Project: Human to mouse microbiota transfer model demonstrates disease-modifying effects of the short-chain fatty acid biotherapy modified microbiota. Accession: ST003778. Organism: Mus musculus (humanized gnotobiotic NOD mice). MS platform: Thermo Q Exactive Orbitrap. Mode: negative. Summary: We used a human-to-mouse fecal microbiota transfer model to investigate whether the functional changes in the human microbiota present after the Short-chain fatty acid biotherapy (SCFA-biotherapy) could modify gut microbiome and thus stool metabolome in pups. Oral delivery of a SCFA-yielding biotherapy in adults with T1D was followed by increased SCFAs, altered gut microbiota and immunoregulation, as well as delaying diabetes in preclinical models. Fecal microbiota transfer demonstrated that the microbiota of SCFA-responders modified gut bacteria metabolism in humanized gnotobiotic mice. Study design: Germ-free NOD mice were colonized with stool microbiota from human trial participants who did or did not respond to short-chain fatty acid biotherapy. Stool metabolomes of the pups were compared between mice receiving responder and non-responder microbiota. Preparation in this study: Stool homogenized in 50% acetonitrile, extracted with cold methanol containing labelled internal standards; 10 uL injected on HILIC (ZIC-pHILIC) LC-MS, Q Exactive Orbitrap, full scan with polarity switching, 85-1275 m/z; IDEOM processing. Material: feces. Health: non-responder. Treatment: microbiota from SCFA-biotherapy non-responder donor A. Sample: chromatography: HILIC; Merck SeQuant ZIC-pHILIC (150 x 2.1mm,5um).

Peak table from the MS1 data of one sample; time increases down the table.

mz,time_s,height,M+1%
359.2077,386,6.5e5,-
196.0937,386,6.3e5,-
232.1189,386,5.7e5,-
193.0173,386,4.6e5,-
194.0785,386,4.3e5,-
184.0979,386,3.7e5,-
425.2179,386,3.5e5,-
237.0404,387,3.2e6,-
353.1721,387,1.1e6,-
322.1280,387,7.8e5,-
297.1116,387,5.5e5,-
296.0862,387,5.2e5,-
299.1493,387,3.9e5,-
316.1873,387,3.8e5,-
293.1508,388,1.2e6,-
381.2276,388,9.1e5,23
131.0713,388,5.7e5,-
164.0716,388,4.3e5,-
269.1145,388,4.0e5,-
272.1136,388,3.7e5,-
272.0772,389,3.9e5,-
121.0406,389,3.6e5,-
202.0179,389,3.5e5,-
140.0716,389,3.5e5,-
100.9855,395,1.7e6,-
166.0540,395,5.9e5,-
347.1357,396,3.9e5,-
144.9753,398,7.8e5,-
176.0387,399,1.3e6,-
353.0491,405,7.0e5,-
198.0407,419,3.6e5,-
108.9961,422,4.7e5,-
191.0019,427,4.4e5,-
166.0543,429,6.5e5,-
217.1192,430,3.9e5,-
291.1383,438,3.9e5,-
94.9805,441,1.6e6,-
135.9709,444,1.3e6,-
482.2519,444,4.6e5,-
106.0410,446,2.0e6,-
